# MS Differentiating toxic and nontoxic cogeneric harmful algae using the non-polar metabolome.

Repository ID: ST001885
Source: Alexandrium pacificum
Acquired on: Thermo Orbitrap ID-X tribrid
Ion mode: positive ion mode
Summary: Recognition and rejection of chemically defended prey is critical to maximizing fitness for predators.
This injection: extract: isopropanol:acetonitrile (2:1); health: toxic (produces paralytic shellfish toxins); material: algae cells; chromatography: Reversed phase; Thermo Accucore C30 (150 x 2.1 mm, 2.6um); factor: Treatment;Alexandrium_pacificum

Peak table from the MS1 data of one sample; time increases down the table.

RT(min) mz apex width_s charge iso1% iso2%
6.42 911.745 8.2e5 4 1 64 24
6.42 1046.744 6.9e5 18 1 80 31
6.42 1060.818 5.0e5 5 1 75 -
6.43 880.724 6.2e5 3 1 57 -
6.43 952.703 5.4e5 5 1 68 -
6.43 1070.823 5.1e5 4 1 78 -
6.43 764.574 5.0e5 19 - - -
6.43 554.551 4.0e5 6 1 35 -
6.43 788.661 3.9e5 4 1 54 -
6.44 436.342 1.4e6 46 - - -
6.44 762.708 1.3e6 4 1 46 14
6.44 854.630 1.1e6 6 1 50 19
6.44 857.648 8.0e5 3 1 40 19
6.44 776.724 4.8e5 4 1 59 -
6.44 712.609 4.3e5 7 1 67 -
6.44 850.656 3.9e5 6 1 56 -
6.45 697.586 2.5e6 4 1 56 12
6.45 720.662 1.4e6 4 1 47 -
6.45 859.252 1.2e6 3 1 58 41
6.45 852.692 9.8e5 4 1 49 12
6.45 746.677 9.1e5 4 1 50 15
6.45 810.625 7.3e5 6 1 50 -
6.45 964.724 6.3e5 9 1 61 -
6.45 990.739 5.0e5 6 1 80 -
6.45 860.272 4.7e5 3 1 79 -
6.46 788.724 7.0e5 4 1 51 -
6.46 659.483 6.3e5 3 1 34 -
6.46 852.671 5.6e5 7 1 85 -
6.46 877.653 5.4e5 4 1 49 -
6.46 948.786 4.1e5 4 1 64 -
6.46 1094.754 1.7e6 4 1 75 29
6.46 723.601 1.7e6 4 1 41 14
6.46 872.698 1.5e6 4 1 56 17
6.46 1155.047 1.3e6 3 1 97 29
6.46 878.708 5.6e5 4 1 65 -
6.46 1006.749 4.5e5 7 1 76 -
6.46 836.640 4.3e5 3 1 55 -
6.47 1181.063 2.5e6 3 1 87 35
6.47 890.708 2.1e6 3 1 51 12
6.47 551.503 1.9e6 4 1 29 -
6.47 371.316 1.8e6 6 1 25 -
6.47 946.713 1.1e6 16 1 62 -
6.47 920.698 1.0e6 8 1 58 -
6.47 960.786 8.6e5 4 1 76 -
6.47 864.692 8.0e5 6 1 59 -
6.47 1078.047 7.0e5 3 1 69 -
6.47 1022.744 6.8e5 12 - - -
6.47 974.802 6.5e5 3 1 60 -
6.47 361.222 4.2e5 4 - - -
6.47 804.614 4.0e5 4 1 78 -
6.48 878.687 1.2e6 6 - - -
6.48 896.698 9.8e5 6 1 76 -
6.48 899.818 9.6e5 3 1 58 -
6.48 916.724 7.3e5 4 1 82 -
6.48 820.666 4.0e5 4 1 61 -
6.48 812.619 3.7e5 3 1 62 -
6.49 1207.078 3.1e6 3 1 79 30
6.49 313.274 1.3e6 4 1 19 -
6.49 1104.063 1.3e6 3 1 81 36
6.49 640.588 1.0e6 3 1 29 -
6.49 339.289 8.4e5 3 - - -
6.49 554.598 7.5e5 4 1 34 -
6.49 1018.074 7.1e5 2 1 59 -
6.49 595.530 6.1e5 3 1 35 -
6.49 710.593 5.8e5 3 1 40 -
6.49 642.525 5.5e5 4 - - -
6.49 883.642 3.8e5 10 - - -
6.50 940.723 3.0e6 4 1 57 20
6.50 922.714 2.8e6 6 1 55 -
6.50 542.514 1.7e6 4 1 29 -
6.50 1010.802 1.7e6 3 1 52 26
6.50 525.488 1.5e6 4 1 41 -
6.50 766.635 1.2e6 4 1 55 -
6.50 902.687 8.4e5 14 - - -
6.50 974.744 6.4e5 6 - - -
6.50 986.802 5.5e5 4 - - -
6.50 1126.045 4.3e5 3 1 73 -
6.50 928.672 3.8e5 10 - - -
6.50 721.577 3.7e5 4 1 59 -
6.51 1024.818 9.0e5 4 1 76 -
6.51 685.499 7.6e5 5 1 36 -
6.51 1338.080 6.6e5 3 1 88 51
6.51 570.546 6.0e5 4 1 45 -
6.51 748.567 6.0e5 8 1 72 -
6.51 794.687 5.3e5 4 1 56 -
6.51 733.609 5.2e5 3 1 49 -
6.51 653.548 4.9e5 7 1 30 -
6.51 693.564 3.9e5 4 - - -
6.51 951.748 3.8e5 9 - - -
6.52 535.556 2.3e6 4 1 36 -
6.52 638.572 2.2e6 4 1 59 10
6.52 648.593 2.0e6 4 1 43 -
6.52 1238.049 8.3e5 3 1 67 -
6.52 636.677 7.6e5 4 1 41 -
6.52 838.677 5.9e5 4 1 51 -
6.52 790.656 5.4e5 4 1 71 91
6.52 736.609 4.6e5 4 1 50 -
6.52 968.755 4.6e5 5 1 66 -
6.52 1273.939 4.2e5 3 1 69 -
6.53 622.661 1.2e6 4 1 41 -
